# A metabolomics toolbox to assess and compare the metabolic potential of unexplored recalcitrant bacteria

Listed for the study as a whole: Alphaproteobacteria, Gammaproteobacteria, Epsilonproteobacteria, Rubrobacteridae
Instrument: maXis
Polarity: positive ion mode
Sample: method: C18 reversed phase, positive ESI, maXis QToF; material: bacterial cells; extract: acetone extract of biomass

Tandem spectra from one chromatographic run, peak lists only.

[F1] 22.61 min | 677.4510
309.278/0.9%,643.441/1.1%,643.943/0.8%,675.438/0.7%,677.452/100.0%

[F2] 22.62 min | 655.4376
309.280/0.9%,385.304/0.9%,521.279/0.8%,621.423/1.3%,621.925/1.3%,652.944/0.7%,653.445/0.8%,655.438/100.0%

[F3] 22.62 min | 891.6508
889.621/57.2%,891.650/100.0%

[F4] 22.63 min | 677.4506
309.278/1.3%,643.435/1.0%,643.935/0.7%,675.438/0.6%,675.513/2.0%,677.451/100.0%

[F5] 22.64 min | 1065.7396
309.278/1.4%,771.519/3.1%,772.525/1.4%,843.541/4.9%,844.543/1.8%,1065.741/100.0%

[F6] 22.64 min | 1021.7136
309.280/1.6%,727.495/2.2%,799.519/2.5%,800.518/1.1%,1019.710/1.0%,1021.715/100.0%

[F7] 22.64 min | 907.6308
595.330/1.3%,905.585/1.1%,907.631/100.0%

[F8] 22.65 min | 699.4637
226.951/0.9%,309.280/1.5%,665.452/1.4%,665.951/1.0%,697.451/0.9%,697.495/2.3%,699.464/100.0%

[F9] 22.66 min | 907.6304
595.326/0.8%,907.631/100.0%

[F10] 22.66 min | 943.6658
943.667/100.0%

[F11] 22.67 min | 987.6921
705.437/1.2%,987.693/100.0%

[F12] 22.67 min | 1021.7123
309.278/2.7%,310.283/1.5%,727.496/1.8%,799.518/3.2%,1021.715/100.0%

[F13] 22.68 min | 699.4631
90.976/1.6%,226.951/2.3%,309.280/2.0%,632.417/1.4%,633.425/1.0%,665.453/1.6%,665.948/1.7%,666.450/1.1%,697.498/4.4%,699.465/100.0%

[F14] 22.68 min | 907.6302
90.976/0.7%,226.952/0.8%,362.927/0.8%,430.912/0.6%,595.329/1.3%,596.333/0.5%,907.632/100.0%

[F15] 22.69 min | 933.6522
90.977/0.9%,226.953/1.0%,933.652/100.0%

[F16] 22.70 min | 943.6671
226.951/2.1%,943.667/100.0%

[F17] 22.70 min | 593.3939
562.374/1.4%,591.403/1.2%,593.394/100.0%

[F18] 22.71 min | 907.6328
90.977/2.0%,158.964/0.7%,226.952/2.4%,294.938/0.6%,362.926/1.2%,430.915/1.4%,595.330/2.0%,907.631/100.0%

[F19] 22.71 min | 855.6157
90.976/1.4%,226.951/1.4%,362.926/1.2%,855.615/100.0%

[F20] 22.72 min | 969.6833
90.976/1.3%,226.951/1.5%,309.278/1.3%,967.645/1.5%,969.683/100.0%

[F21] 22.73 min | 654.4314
309.278/1.8%,654.430/100.0%

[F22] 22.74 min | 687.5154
69.070/0.8%,335.219/7.7%,336.223/1.5%,353.305/1.8%,391.245/2.0%,405.261/0.6%,654.431/3.0%,654.933/1.5%,655.436/2.5%,655.940/1.3%,656.448/0.6%,685.450/2.6%,685.948/2.5%,687.516/100.0%

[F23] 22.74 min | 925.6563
923.605/8.3%,925.656/100.0%

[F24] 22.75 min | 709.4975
353.304/2.3%,357.200/2.6%,413.227/2.1%,676.444/8.6%,676.947/4.6%,677.450/5.8%,677.955/2.2%,707.463/5.3%,707.963/4.7%,709.497/100.0%

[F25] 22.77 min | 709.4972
353.306/2.5%,357.202/3.1%,413.225/2.3%,676.445/7.8%,676.942/5.4%,677.450/8.3%,677.952/5.2%,678.452/2.3%,707.462/5.6%,707.963/6.2%,709.494/100.0%

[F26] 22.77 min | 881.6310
709.497/2.1%,879.601/2.1%,881.629/100.0%

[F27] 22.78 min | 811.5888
90.977/3.3%,226.951/2.8%,811.589/100.0%

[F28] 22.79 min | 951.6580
226.951/0.9%,639.356/1.8%,949.628/1.0%,951.658/100.0%

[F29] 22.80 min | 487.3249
487.324/100.0%,487.360/28.5%

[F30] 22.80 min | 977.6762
90.976/2.9%,226.951/3.2%,362.927/1.5%,430.911/1.8%,639.356/1.2%,709.497/2.9%,977.681/100.0%

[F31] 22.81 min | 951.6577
90.976/0.9%,226.952/1.1%,639.353/1.6%,949.637/1.9%,951.658/100.0%

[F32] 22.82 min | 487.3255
486.353/2.0%,487.324/100.0%,487.360/21.6%

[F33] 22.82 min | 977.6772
90.977/1.6%,158.964/2.0%,226.952/2.9%,362.927/1.8%,430.914/2.7%,639.355/1.3%,977.681/100.0%

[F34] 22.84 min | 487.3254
453.370/2.7%,487.324/100.0%

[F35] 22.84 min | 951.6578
90.977/1.2%,226.953/1.1%,639.357/1.6%,949.636/1.5%,951.659/100.0%

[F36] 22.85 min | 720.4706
226.952/2.0%,654.434/2.2%,720.471/100.0%

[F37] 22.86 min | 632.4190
90.977/7.5%,158.965/1.6%,226.951/16.6%,294.938/1.2%,362.926/3.7%,430.915/1.2%,630.413/5.2%,630.498/1.8%,630.914/4.2%,632.418/100.0%

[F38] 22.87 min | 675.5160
226.951/2.1%,265.961/3.2%,337.234/6.3%,393.259/2.8%,610.403/1.7%,641.424/1.8%,642.428/2.2%,654.930/2.2%,655.434/2.6%,672.942/15.2%,673.445/8.5%,673.945/4.4%,675.516/100.0%

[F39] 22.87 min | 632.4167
90.977/5.5%,226.951/10.2%,362.926/2.8%,630.414/4.6%,630.499/2.5%,630.915/3.4%,632.418/100.0%

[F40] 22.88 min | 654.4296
653.492/1.4%,654.430/100.0%

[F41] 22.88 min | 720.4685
309.280/2.7%,654.431/4.5%,654.932/3.3%,718.473/2.7%,720.471/100.0%

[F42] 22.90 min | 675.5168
337.236/5.6%,393.260/3.9%,672.945/5.9%,673.445/4.8%,673.944/2.1%,675.517/100.0%

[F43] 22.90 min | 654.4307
652.421/1.3%,652.924/1.2%,654.430/100.0%

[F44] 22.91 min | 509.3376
469.378/2.1%,507.328/2.9%,509.337/100.0%

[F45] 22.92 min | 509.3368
469.378/1.2%,507.328/2.3%,509.337/100.0%

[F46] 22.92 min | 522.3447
521.416/6.8%,522.345/100.0%,522.422/2.9%

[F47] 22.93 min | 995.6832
995.685/100.0%

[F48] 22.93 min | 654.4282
652.427/4.0%,652.928/3.3%,654.431/100.0%

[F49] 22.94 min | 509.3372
469.378/1.2%,507.329/1.5%,509.336/100.0%

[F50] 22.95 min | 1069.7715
90.977/1.4%,226.950/1.9%,771.523/2.9%,787.516/1.9%,1067.754/31.1%,1069.770/100.0%

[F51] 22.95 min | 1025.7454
226.952/1.4%,727.495/1.3%,1022.708/1.8%,1023.728/28.6%,1025.745/100.0%

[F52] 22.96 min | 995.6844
90.977/1.8%,683.384/2.2%,993.660/1.3%,995.684/100.0%

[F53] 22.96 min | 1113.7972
90.977/3.2%,158.964/2.0%,815.546/5.4%,816.546/2.1%,831.541/2.2%,832.545/1.7%,1111.781/32.9%,1113.796/100.0%

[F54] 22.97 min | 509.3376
469.377/1.4%,507.328/2.1%,509.337/100.0%

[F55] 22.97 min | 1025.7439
1022.712/1.6%,1023.730/46.6%,1025.745/100.0%

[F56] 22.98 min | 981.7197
90.976/1.8%,226.952/1.7%,979.704/36.3%,981.719/100.0%

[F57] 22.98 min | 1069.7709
226.951/1.8%,771.521/2.9%,787.515/2.4%,1067.756/52.0%,1069.769/100.0%

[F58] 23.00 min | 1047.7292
226.951/2.3%,769.506/1.3%,979.702/1.3%,1047.729/100.0%

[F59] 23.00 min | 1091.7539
90.976/2.1%,226.951/2.9%,811.516/3.1%,812.519/1.8%,813.533/5.1%,1025.748/1.9%,1091.756/100.0%

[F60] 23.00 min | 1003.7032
90.977/1.7%,120.987/1.0%,226.951/1.9%,1001.698/1.6%,1003.704/100.0%

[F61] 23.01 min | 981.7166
226.952/1.8%,979.702/60.0%,981.717/100.0%

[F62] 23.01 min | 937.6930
90.977/3.8%,158.964/2.1%,226.952/4.0%,935.677/47.8%,937.692/100.0%

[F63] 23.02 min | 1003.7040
90.976/1.3%,226.952/1.7%,1000.731/1.1%,1001.715/1.2%,1003.704/100.0%

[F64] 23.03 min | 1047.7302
90.976/1.1%,226.951/1.6%,767.489/2.0%,769.505/1.7%,981.721/1.1%,1044.754/1.2%,1045.761/1.6%,1047.731/100.0%

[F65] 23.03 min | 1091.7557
90.977/2.7%,226.951/2.3%,811.511/2.3%,813.530/3.0%,1091.756/100.0%

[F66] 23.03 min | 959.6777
90.977/2.1%,226.952/2.3%,485.395/1.3%,621.365/2.2%,957.678/1.3%,959.679/100.0%

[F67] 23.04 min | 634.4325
90.977/13.1%,158.964/2.7%,226.952/26.5%,294.939/2.2%,362.926/6.9%,430.914/2.3%,601.401/4.3%,601.903/2.5%,632.421/6.7%,632.918/5.6%,634.434/100.0%

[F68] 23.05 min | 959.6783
90.977/2.0%,226.952/2.5%,485.394/1.2%,621.364/1.5%,957.706/1.7%,959.677/100.0%

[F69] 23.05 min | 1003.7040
90.976/1.5%,158.964/1.0%,226.951/1.5%,1000.733/2.0%,1001.731/2.7%,1003.704/100.0%

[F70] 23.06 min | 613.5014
610.908/1.8%,611.411/12.1%,611.915/11.1%,613.501/100.0%

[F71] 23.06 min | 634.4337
90.977/13.1%,158.964/3.6%,226.952/31.9%,294.940/2.9%,362.926/7.4%,430.915/2.3%,601.399/3.9%,601.900/2.0%,632.419/5.1%,632.920/5.4%,634.433/100.0%

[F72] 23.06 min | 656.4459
623.413/7.3%,623.914/6.2%,624.415/1.6%,654.432/5.9%,654.933/5.2%,656.447/100.0%

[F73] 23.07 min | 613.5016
610.910/1.2%,611.412/7.7%,611.913/8.2%,613.501/100.0%

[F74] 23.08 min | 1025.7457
727.495/1.7%,1023.731/42.7%,1025.746/100.0%
